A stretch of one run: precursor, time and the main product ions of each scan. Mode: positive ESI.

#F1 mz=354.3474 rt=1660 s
mass INTENSITY
102.9835 72
123.1122 5
137.1674 6
175.0221 38
228.2160 6
234.1241 3
255.1258 5
263.3100 4
264.3237 11
267.1608 30
269.0759 7
282.2612 5
283.3110 5
285.1026 11
294.2885 9
295.2694 4
297.1236 4
318.3602 4
319.2614 5
336.3470 100
337.3415 26
339.1934 5

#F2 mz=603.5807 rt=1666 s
mass INTENSITY
184.1927 8
291.1612 14
296.2751 51
297.0639 5
305.2514 7
308.2437 100
309.2017 5
319.2137 4
405.4169 5
503.3340 8
506.5929 4
515.4178 11
518.0617 5
519.2604 14
543.4304 13
544.4657 7
545.3318 17
560.1667 4
568.6695 4
585.4468 21
586.4160 21
587.4844 6

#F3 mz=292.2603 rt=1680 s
mass INTENSITY
123.0717 14
124.1188 12
128.8689 17
137.1027 8
150.0528 10
151.1837 14
156.1712 8
165.1066 8
166.0215 7
168.0868 10
175.1463 7
177.1398 7
194.1398 13
206.1311 11
206.9890 27
210.0448 7
222.2007 10
232.1194 12
246.1920 10
257.1946 13
274.2148 100
275.1808 81

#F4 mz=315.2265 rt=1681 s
mass INTENSITY
117.0696 2
128.9538 1
296.3307 2
297.3343 54
298.3193 1
315.2266 100

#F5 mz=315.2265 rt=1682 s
mass INTENSITY
117.0275 3
296.2831 2
297.3120 100
298.3069 6

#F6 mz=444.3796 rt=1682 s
mass INTENSITY
128.9536 75
160.1020 22
173.1610 22
209.1942 25
274.9110 33
296.3295 46
300.3256 100
311.2930 43
318.1243 23
322.6595 22
426.4283 96

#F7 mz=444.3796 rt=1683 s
mass INTENSITY
205.0660 9
300.3614 41
307.0791 6
311.3407 8
341.0687 7
359.9359 6
364.7563 10
367.2654 9
371.2162 7
381.2864 10
384.1974 8
386.2848 13
388.3657 13
390.4326 7
399.4251 12
402.3634 7
408.2151 6
409.4898 7
417.3810 7
427.4254 24
429.1247 100
436.3197 9

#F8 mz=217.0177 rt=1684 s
mass INTENSITY
60.0058 2
93.1123 2
102.9751 8
110.9715 5
119.1123 3
129.0653 23
130.0748 10
132.9970 4
147.1594 16
155.0119 77
157.0194 69
158.0680 11
159.0523 6
161.0539 6
171.1939 3
173.0230 100
175.1859 11
189.1669 11
197.8524 5
199.1583 88

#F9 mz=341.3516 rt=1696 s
mass INTENSITY
128.9535 100
191.7690 8
209.0794 13
234.9173 26
252.9411 10

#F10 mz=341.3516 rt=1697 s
mass INTENSITY
193.0876 8
209.1252 8
225.2056 9
239.1695 7
244.2516 8
253.2022 9
267.2301 18
268.2264 8
269.1713 11
281.2775 18
282.2374 15
285.3055 11
296.2237 12
299.1286 20
305.1935 8
306.2104 14
309.3204 14
313.3670 24
314.3343 10
323.3567 100
324.3284 30
325.0433 9

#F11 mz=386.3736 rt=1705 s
mass INTENSITY
199.2051 8
229.9051 8
251.7880 7
265.9193 9
299.7979 8
342.3990 8
368.3883 100

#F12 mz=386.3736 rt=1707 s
mass INTENSITY
181.1042 8
218.1208 5
231.1623 3
254.9879 8
294.1296 4
301.3328 8
323.1630 11
324.2711 4
326.1153 37
327.1402 13
328.1996 19
339.2704 4
340.2586 3
341.2531 15
343.1936 3
344.2169 7
345.1590 4
351.3183 7
354.8650 4
368.3147 100
369.2836 86
378.2484 6

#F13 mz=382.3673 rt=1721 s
mass INTENSITY
322.3212 1
340.4093 2
354.3693 51
355.3540 5
364.4261 6
365.3726 2
382.3723 100

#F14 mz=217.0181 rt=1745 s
mass INTENSITY
83.0392 10
111.0820 4
115.0308 4
119.0989 2
121.1085 3
128.9613 6
133.0817 13
137.1142 4
155.0056 52
157.0161 64
158.0336 14
159.0963 3
161.0787 4
173.0797 100
175.0977 13
182.0872 5
189.1893 15
199.1743 95
200.1216 4

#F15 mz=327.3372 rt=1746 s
mass INTENSITY
98.9838 100
116.8815 8
128.9533 13
133.0858 12
143.9582 8
147.8175 8
164.9207 36
174.9920 29
215.0699 26
257.1314 8
285.2948 9
298.3095 16
327.3397 34

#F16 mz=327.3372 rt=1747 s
mass INTENSITY
113.0735 12
123.1261 6
131.1610 8
133.0906 15
137.1570 7
175.0417 13
177.1177 8
207.1252 9
227.1342 7
250.2000 6
251.0647 100
252.0730 10
253.1910 12
267.2413 14
268.2510 8
269.0557 10
284.2713 7
285.2314 13
291.3479 10
298.3398 15
309.3207 97
310.2939 30

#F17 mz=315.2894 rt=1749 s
mass INTENSITY
117.0670 20
169.0245 4
183.1704 3
187.1539 15
189.0348 4
193.1893 4
197.1700 3
204.1930 3
219.1461 3
227.2880 5
228.1656 4
239.8093 4
241.2021 8
243.2807 7
255.1855 8
259.2315 8
269.2134 5
271.2786 6
276.2235 3
285.2718 4
288.1145 3
297.3417 100

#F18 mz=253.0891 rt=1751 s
mass INTENSITY
83.0872 5
97.0748 9
111.1438 6
123.0444 18
127.0865 5
128.9470 4
137.1190 9
139.1196 10
151.1661 6
168.9338 5
177.1479 6
193.1008 29
195.1856 14
196.1921 13
197.1790 5
207.2475 7
211.0939 45
217.2125 21
218.1839 8
221.1625 5
235.2388 100
236.2398 26

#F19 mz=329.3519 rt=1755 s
mass INTENSITY
98.9839 100
115.1328 8
128.9537 19
148.0223 10
164.9222 9
174.9924 18
195.0347 12
207.7677 8
209.0951 11
226.8859 28
255.1193 14
269.0036 8
301.3304 12

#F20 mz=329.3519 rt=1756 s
mass INTENSITY
129.0193 12
174.9723 10
177.1176 16
181.0998 7
182.8984 7
187.2250 8
189.1376 12
207.0872 14
209.1365 12
226.2484 8
243.1506 8
245.1254 12
250.9877 41
253.0007 100
253.9856 8
255.2511 24
259.2076 8
273.2496 9
284.2960 7
287.3262 9
311.3233 95
312.3623 28

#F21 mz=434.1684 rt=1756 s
mass INTENSITY
98.9836 21
116.0029 2
124.0498 3
128.9535 8
154.0725 2
163.0602 9
181.0713 3
196.0225 2
212.2115 2
237.0791 100
258.1827 3
288.0806 3

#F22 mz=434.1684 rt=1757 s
mass INTENSITY
237.0777 28
321.0106 2
322.2687 4
323.0724 7
325.0019 3
349.0508 2
374.4117 2
376.3530 3
385.1966 100
417.0086 49

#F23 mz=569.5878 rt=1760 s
mass INTENSITY
128.9541 2
284.2943 59
285.2979 100
286.3010 49

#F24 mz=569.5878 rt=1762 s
mass INTENSITY
284.3019 52
285.2868 100
286.2645 52

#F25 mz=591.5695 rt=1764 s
mass INTENSITY
184.0941 4
195.1241 3
284.3163 3
306.2863 52
307.2911 100
308.2558 54
308.9955 5
479.5021 2
504.2777 3
506.4970 7
507.3234 4
510.1824 3
529.5199 3
531.4717 6
532.5272 4
533.6003 6
548.3094 3
559.4013 3
573.5497 24
574.5745 18
575.6987 3
582.9262 3

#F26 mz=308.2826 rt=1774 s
mass INTENSITY
127.1514 2
132.9554 2
253.0984 2
263.1935 2
273.2579 8
291.1942 3
291.2677 10
308.2799 100

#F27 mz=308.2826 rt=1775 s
mass INTENSITY
123.0493 1
170.1755 2
175.1243 1
177.1987 1
182.1301 2
184.1971 1
193.9311 1
198.2263 1
206.9998 3
212.1020 2
219.2677 1
249.2579 2
251.2115 1
252.2476 2
266.2650 3
267.0420 2
272.2804 1
280.2760 1
290.2776 7
291.2758 39
292.2519 1
308.2839 100

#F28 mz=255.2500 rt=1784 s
mass INTENSITY
88.0674 3
101.9613 3
136.0453 3
143.1337 3
149.0708 2
157.1475 2
163.1495 2
185.2209 3
195.1956 6
219.1923 5
220.2084 60
237.1949 18
238.2170 100
239.0815 5

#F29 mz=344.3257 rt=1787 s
mass INTENSITY
149.0575 6
173.0955 9
201.1268 100
219.1394 7
289.0981 27
333.8976 7
335.9417 5

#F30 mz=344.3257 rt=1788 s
mass INTENSITY
137.0188 6
149.0909 7
173.2173 5
177.2090 9
191.1310 8
201.0763 100
203.1465 5
219.1057 14
229.2032 8
249.1200 5
255.9841 7
260.0365 8
261.0924 7
266.2056 6
271.2792 7
274.1704 5
285.8806 9
289.0555 29
298.1845 8
312.8612 5
326.3716 42
327.2750 39

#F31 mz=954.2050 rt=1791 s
mass INTENSITY
340.0005 11
552.3961 3
580.1705 100
598.1891 37
672.6173 5
696.4192 4
714.5184 3
770.6999 5
791.3878 5
816.5864 3
834.5129 21
853.6668 6
856.5368 11
857.7805 4
867.5731 10
869.0159 18
910.3055 5
911.2780 8
923.6764 6
935.6708 6
936.7965 20
937.5829 8

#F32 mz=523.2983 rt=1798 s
mass INTENSITY
115.0215 2
116.9369 17
193.0612 10
221.0492 10
247.1356 2
297.1663 2
309.1378 10
325.2370 41
400.0275 2
401.2433 100
445.2939 5
505.5415 10

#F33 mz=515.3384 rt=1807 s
mass INTENSITY
245.0561 2
275.1393 3
425.3570 2
427.1988 2
428.4778 2
430.2329 5
431.0712 4
433.0903 3
441.3152 25
443.4743 4
453.1459 5
455.3318 9
457.0663 7
459.4001 100
461.2674 3
470.8808 6
471.5543 5
472.5201 2
480.6747 4
497.3627 40
498.3967 19
506.2169 3

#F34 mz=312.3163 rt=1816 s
mass INTENSITY
213.1489 3
228.2157 2
242.1897 3
275.2180 4
276.2449 4
277.2361 48
294.2702 9
295.2428 100

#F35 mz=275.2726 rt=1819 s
mass INTENSITY
81.0232 20
95.0255 20
97.1171 8
107.1296 9
109.0481 23
121.0426 45
123.0172 18
135.0657 94
137.0522 18
149.1068 100
151.1376 11
163.1160 76
165.1344 24
177.1443 60
179.1793 28
191.1775 50
193.1684 34
205.1573 42
219.1975 48
233.1995 19
247.2378 8
257.2039 9

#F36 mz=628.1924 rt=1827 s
mass INTENSITY
223.0521 47
269.2690 12
322.1266 7
341.4095 47
342.3932 15
371.1847 100
373.3444 7
389.2836 8
445.2757 8
526.5936 8
543.2587 21
556.4579 9
568.4247 9
569.5275 12
583.6552 10
585.0606 14
587.0798 7
593.0872 33
593.8564 10
609.5711 28
610.6758 28
611.5182 51

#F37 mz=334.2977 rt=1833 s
mass INTENSITY
93.1192 2
106.9295 2
147.0815 2
148.9920 2
197.2354 2
234.9427 2
299.2736 8
317.2831 18
334.2978 100

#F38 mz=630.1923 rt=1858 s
mass INTENSITY
321.1212 22
341.2600 15
343.3636 11
345.3476 11
371.2061 28
373.2083 27
379.2758 13
390.1839 12
445.2054 34
447.2834 19
525.5110 30
545.2718 37
553.5312 14
556.3077 17
557.3179 20
569.5572 13
570.4703 43
595.3397 46
611.7299 51
612.6527 100
613.5175 53
621.6494 13

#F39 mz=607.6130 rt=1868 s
mass INTENSITY
184.0445 9
185.0530 3
281.1716 3
298.2547 54
302.3027 4
310.3617 100
323.2144 16
478.3973 3
495.3756 4
499.4276 3
523.4445 7
547.6503 10
548.6527 8
549.6201 20
550.2917 3
551.3834 22
552.3535 3
571.5509 7
573.4949 4
589.4654 22
590.6036 9
591.4564 10

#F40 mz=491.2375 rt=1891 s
mass INTENSITY
164.9002 17
168.9850 13
184.9772 10
206.9032 39
375.3509 12
389.1912 12
393.4482 8
403.2486 18
417.4004 10
429.6666 9
431.4349 42
433.4378 16
434.4493 31
435.3287 100
446.4185 8
447.3008 12
449.3081 15
472.5652 15
473.4971 83
474.4339 18
482.8009 12
489.3165 90

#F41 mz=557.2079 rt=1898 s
mass INTENSITY
183.1275 12
340.0838 12
472.2754 2
499.3176 2
538.6840 5
540.1092 100
540.7256 3

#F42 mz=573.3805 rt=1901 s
mass INTENSITY
292.1543 13
329.0807 8
339.2388 9
364.3073 7
452.4304 13
473.5202 8
488.0697 9
494.2933 11
510.5133 9
513.4811 53
514.3915 14
515.3627 74
521.5208 13
528.4407 13
529.3510 14
530.3155 11
531.7740 14
537.3270 12
555.4160 100
556.4645 38
557.5811 16
565.4214 19

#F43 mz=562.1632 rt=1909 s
mass INTENSITY
329.2399 5
334.3636 7
361.2668 67
362.2993 15
421.4027 25
446.3058 4
486.6517 6
499.5319 12
502.5555 7
504.2789 12
515.6606 6
516.3635 37
517.3734 77
519.0652 5
520.3036 4
525.5033 8
526.4151 9
527.4820 10
543.4460 44
544.4644 100
545.5330 15
554.3514 5

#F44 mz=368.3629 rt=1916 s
mass INTENSITY
97.0894 4
101.9884 3
113.0122 3
163.0394 3
280.1807 3
284.2297 3
297.2536 5
307.1776 5
308.2062 3
310.3491 15
311.1880 5
312.2137 4
323.3315 8
324.3831 6
327.2372 3
332.3181 6
333.3776 5
337.3333 29
338.4018 5
340.7146 5
350.3052 100
351.2480 22

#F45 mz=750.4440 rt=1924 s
mass INTENSITY
185.0811 1
314.0818 19
315.0175 2
364.2449 1
370.2369 6
371.2180 1
423.3398 1
444.3278 1
532.2809 44
533.2591 9
588.4150 3
589.4630 2
608.4205 1
665.3423 1
715.6252 2
732.5110 3
750.4524 100

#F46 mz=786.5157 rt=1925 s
mass INTENSITY
183.9332 100
311.3078 8
433.4662 47
435.1545 9
476.4694 12
483.2670 14
502.3597 13
601.5478 13
615.5458 8
645.5181 12
666.5533 11
699.2852 11
701.3547 19
726.6481 37
727.6497 13
728.8276 9
742.5770 9
743.4373 11
748.7224 11
768.5569 24
769.5181 10
777.5832 18

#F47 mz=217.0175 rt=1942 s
mass INTENSITY
108.9766 1
111.0435 6
114.0909 3
115.8753 1
155.0700 32
157.0955 2
173.0805 22
199.0973 4
212.7786 1
217.0177 100

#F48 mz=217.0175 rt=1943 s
mass INTENSITY
111.0419 20
113.9881 6
120.8573 5
129.0714 5
129.9477 11
145.1069 3
155.0880 48
157.0878 76
158.0033 10
159.1109 3
161.0525 14
168.9455 5
173.0860 70
173.9333 7
176.0275 2
187.1784 5
189.1022 4
199.1643 100
200.1068 11
212.1441 4

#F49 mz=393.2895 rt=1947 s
mass INTENSITY
109.1006 4
123.1167 4
128.9088 2
128.9534 4
129.1418 2
149.0232 100
150.0266 89
151.0279 37
167.0335 7
168.0370 8
169.0372 3
186.0811 2
191.7719 2
219.1734 6
228.9587 3
298.7174 2
317.2350 3
351.3609 7
362.3323 2
391.4667 2

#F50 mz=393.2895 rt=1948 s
mass INTENSITY
71.0121 19
72.1002 8
113.0562 31
114.0256 22
115.1049 7
148.9586 67
149.9518 72
150.9995 54
166.9969 15
168.0665 17
169.0532 14
261.2987 7
262.1885 10
263.1282 13
279.2041 16
280.1256 67
281.2114 100
333.2904 4
335.4037 13
357.3598 8
375.3585 29
376.3431 14

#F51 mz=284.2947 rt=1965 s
mass INTENSITY
157.1209 2
164.1425 2
172.1964 2
200.1978 3
211.1857 3
214.2102 3
228.1965 4
247.2954 6
248.2744 4
249.2310 47
266.2533 12
267.2387 100
268.1911 2

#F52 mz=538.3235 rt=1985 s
mass INTENSITY
104.1067 48
167.9796 17
184.0733 6
283.0481 1
417.0334 1
477.2715 16
495.2800 3
538.3237 100

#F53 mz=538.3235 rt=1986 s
mass INTENSITY
167.9578 27
452.7113 3
477.3004 100
478.4579 11
479.2785 3
480.4243 3
493.3824 3
496.4306 2
502.4758 4
505.2005 4
520.5052 17
521.2149 22

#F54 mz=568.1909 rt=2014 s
mass INTENSITY
181.0238 3
296.9716 3
371.0768 38
409.2997 2
436.4440 3
445.0453 3
481.4555 2
483.1519 7
505.2651 2
507.3514 7
508.3458 3
517.8589 4
519.0911 100
533.4386 2
549.2604 3
550.5372 10
551.4901 15

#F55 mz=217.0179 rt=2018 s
mass INTENSITY
111.0723 3
114.9297 6
123.0233 5
129.0650 9
129.9825 3
143.0381 2
147.1955 5
155.1230 96
156.0263 3
157.0227 85
173.0371 86
175.0733 6
181.2218 5
189.1034 2
199.1087 100
199.8237 3

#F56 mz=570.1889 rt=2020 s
mass INTENSITY
224.1387 3
371.2304 12
372.1031 5
373.1509 30
426.4290 5
437.3937 3
459.4844 2
477.4034 2
482.4439 3
484.9376 2
496.3983 2
507.4692 5
509.3617 18
510.5844 3
512.3608 4
521.0793 100
524.3458 2
525.3478 4
548.1921 3
551.5020 7
552.4142 10
553.4854 27

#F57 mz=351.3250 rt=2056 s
mass INTENSITY
95.0851 60
97.1009 39
109.1009 83
111.1165 36
113.0596 24
123.1166 85
137.0962 19
137.1321 100
141.0910 24
151.1480 36
165.1270 19
165.1637 39
179.1427 20
179.1790 34
183.1377 71
197.1534 19
207.1744 28
249.2213 23
315.3023 20
333.3147 60
334.3184 24
351.3213 57

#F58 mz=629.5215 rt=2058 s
mass INTENSITY
128.9525 1
363.2754 1
364.2808 1
400.4688 1
431.3365 19
444.3409 1
452.9745 1
461.3342 2
475.3982 7
487.4011 3
500.4097 1
517.3969 34
543.4606 7
557.4777 1
614.4998 2
629.5201 100

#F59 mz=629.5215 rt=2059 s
mass INTENSITY
364.3448 4
431.3295 16
432.3587 4
461.3170 4
475.4874 6
476.4691 3
487.4344 6
517.3865 100
518.3834 21
543.5677 15
544.4529 4
599.4338 3
612.4915 2

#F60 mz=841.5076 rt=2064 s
mass INTENSITY
207.9269 39
377.0040 11
437.1866 10
479.3029 29
505.2180 14
581.5512 100
582.5626 12
614.2595 10
633.6652 13
634.5646 24
656.6807 76
721.5911 9
742.3605 10
743.6993 35
756.7101 60
757.3527 13
768.1024 19
781.5682 20
782.6562 33
783.8423 37
796.8580 10
823.6452 80

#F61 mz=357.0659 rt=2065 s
mass INTENSITY
128.9532 7
141.8973 3
267.0000 7
268.9957 27
285.0095 8
286.0104 5
287.0064 47
316.8555 5
328.3585 4
338.3405 22
339.3443 8
357.0671 100

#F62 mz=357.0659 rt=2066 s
mass INTENSITY
157.1438 5
201.1409 5
225.1219 6
227.1742 5
237.0862 4
245.2593 6
264.1556 6
268.0341 14
269.0212 100
270.1075 14
270.9953 5
285.2162 8
287.0573 20
297.3136 9
299.1314 5
311.1774 8
312.1939 6
313.9912 7
315.3040 11
322.1990 5
339.3484 66
341.1471 10

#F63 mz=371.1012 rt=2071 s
mass INTENSITY
129.0044 8
147.0432 6
195.1266 3
203.1715 3
240.9717 8
259.2583 22
311.1218 3
329.1349 9
352.3853 10
353.4127 20
354.2762 4
355.0935 100

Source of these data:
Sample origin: Homo sapiens
Mass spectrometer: LTQ Orbitrap Velos
This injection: time: 7 hours; treatment: MERS-CoV delta4b mutant infection; material: Calu-3 2B4 cells; method: lipidomics, positive mode
Study: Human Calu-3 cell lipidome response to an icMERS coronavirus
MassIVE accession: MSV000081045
